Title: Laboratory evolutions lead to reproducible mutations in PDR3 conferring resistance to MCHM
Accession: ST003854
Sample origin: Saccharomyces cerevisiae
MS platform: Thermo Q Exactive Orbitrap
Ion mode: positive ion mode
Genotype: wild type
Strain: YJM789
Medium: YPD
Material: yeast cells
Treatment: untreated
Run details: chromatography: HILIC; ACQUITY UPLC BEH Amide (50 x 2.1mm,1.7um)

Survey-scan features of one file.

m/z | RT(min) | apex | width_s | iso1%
155.118 | 0.73 | 3.2e5 | 6 | -
184.170 | 0.73 | 1.8e5 | 7 | -
74.024 | 0.73 | 1.5e5 | 46 | -
540.447 | 0.73 | 1.2e5 | 41 | -
134.097 | 0.73 | 1.0e5 | 3 | -
58.066 | 0.75 | 2.0e6 | 5 | -
204.081 | 0.75 | 5.7e5 | 6 | -
130.087 | 0.75 | 5.6e5 | 6 | -
58.065 | 0.75 | 4.7e5 | 6 | -
136.076 | 0.75 | 3.4e5 | 6 | -
131.061 | 0.75 | 2.8e5 | 5 | -
229.141 | 0.75 | 2.6e5 | 55 | -
350.326 | 0.75 | 2.1e5 | 65 | -
229.118 | 0.75 | 1.7e5 | 10 | -
501.376 | 0.75 | 1.5e5 | 37 | -
317.194 | 0.75 | 1.3e5 | 14 | -
453.398 | 0.75 | 1.3e5 | 7 | -
570.458 | 0.75 | 1.1e5 | 20 | -
334.296 | 0.75 | 1.0e5 | 5 | -
388.394 | 0.75 | 9.0e4 | 16 | -
160.133 | 0.76 | 1.5e6 | 3 | -
205.121 | 0.76 | 1.2e6 | 5 | -
179.118 | 0.76 | 5.0e5 | 14 | -
145.050 | 0.76 | 3.6e5 | 6 | -
129.139 | 0.76 | 3.2e5 | 5 | -
294.092 | 0.76 | 2.8e5 | 5 | -
190.082 | 0.76 | 2.8e5 | 6 | -
59.073 | 0.76 | 2.4e5 | 9 | -
71.086 | 0.76 | 2.1e5 | 6 | -
259.115 | 0.76 | 1.6e5 | 23 | -
182.104 | 0.76 | 1.5e5 | 4 | -
126.055 | 0.76 | 1.4e5 | 5 | -
111.522 | 0.76 | 1.2e5 | 14 | -
58.066 | 0.77 | 2.2e6 | 4 | -
59.074 | 0.77 | 1.0e6 | 6 | -
138.043 | 0.77 | 8.6e5 | 6 | -
242.079 | 0.77 | 6.1e5 | 6 | -
175.002 | 0.77 | 4.8e5 | 7 | -
51.031 | 0.77 | 4.1e5 | 6 | -
200.055 | 0.77 | 3.3e5 | 6 | -
311.083 | 0.77 | 3.0e5 | 6 | -
273.084 | 0.77 | 2.8e5 | 4 | -
189.087 | 0.77 | 2.2e5 | 3 | -
167.032 | 0.77 | 1.9e5 | 3 | -
406.389 | 0.77 | 1.4e5 | 4 | -
147.077 | 0.77 | 1.1e5 | 4 | -
195.113 | 0.79 | 7.3e5 | 12 | -
138.092 | 0.79 | 7.1e5 | 14 | -
307.223 | 0.79 | 5.5e5 | 3 | -
105.105 | 0.79 | 5.1e5 | 4 | -
181.010 | 0.79 | 4.8e5 | 6 | -
429.221 | 0.79 | 4.5e5 | 4 | -
178.072 | 0.79 | 4.5e5 | 6 | -
284.063 | 0.79 | 2.7e5 | 4 | -
104.092 | 0.79 | 2.1e5 | 4 | -
200.103 | 0.79 | 1.8e5 | 4 | -
466.205 | 0.79 | 1.2e5 | 3 | -
503.283 | 0.79 | 1.1e5 | 3 | -
104.111 | 0.80 | 8.1e5 | 5 | -
104.111 | 0.80 | 7.6e5 | 3 | -
97.077 | 0.80 | 7.4e5 | 6 | -
422.384 | 0.80 | 1.1e5 | 9 | -
397.208 | 0.80 | 1.0e5 | 6 | -
204.131 | 0.81 | 2.3e6 | 5 | -
183.092 | 0.81 | 2.3e6 | 5 | 12
330.166 | 0.81 | 1.2e6 | 10 | 19
113.108 | 0.81 | 8.0e5 | 6 | -
180.102 | 0.81 | 6.9e5 | 10 | -
139.087 | 0.81 | 6.5e5 | 5 | -
204.107 | 0.81 | 4.5e5 | 10 | -
101.108 | 0.81 | 3.7e5 | 4 | -
258.135 | 0.81 | 3.0e5 | 3 | -
374.130 | 0.81 | 2.8e5 | 11 | -
152.071 | 0.81 | 2.6e5 | 5 | -
208.134 | 0.81 | 2.0e5 | 6 | -
136.087 | 0.81 | 1.3e5 | 6 | -
244.206 | 0.81 | 1.2e5 | 7 | -
328.233 | 0.81 | 1.2e5 | 6 | -
437.236 | 0.81 | 1.1e5 | 6 | -
197.129 | 0.83 | 1.5e6 | 6 | 12
163.123 | 0.83 | 1.2e6 | 4 | -
129.102 | 0.83 | 1.1e6 | 4 | -
118.066 | 0.83 | 1.0e6 | 3 | -
231.098 | 0.83 | 6.1e5 | 7 | -
128.107 | 0.83 | 4.7e5 | 6 | -
221.129 | 0.83 | 4.3e5 | 6 | -
440.373 | 0.83 | 4.3e5 | 4 | -
352.148 | 0.83 | 3.7e5 | 9 | -
103.055 | 0.83 | 3.6e5 | 3 | -
191.066 | 0.83 | 3.5e5 | 6 | -
83.058 | 0.83 | 2.9e5 | 6 | -
536.301 | 0.83 | 2.6e5 | 3 | -
77.039 | 0.83 | 2.2e5 | 3 | -
225.160 | 0.83 | 1.9e5 | 7 | -
360.238 | 0.83 | 1.8e5 | 14 | -
132.003 | 0.83 | 1.8e5 | 38 | -
156.139 | 0.83 | 1.5e5 | 26 | -
443.298 | 0.83 | 1.4e5 | 61 | -
302.196 | 0.83 | 1.3e5 | 5 | -
98.097 | 0.83 | 1.2e5 | 4 | -
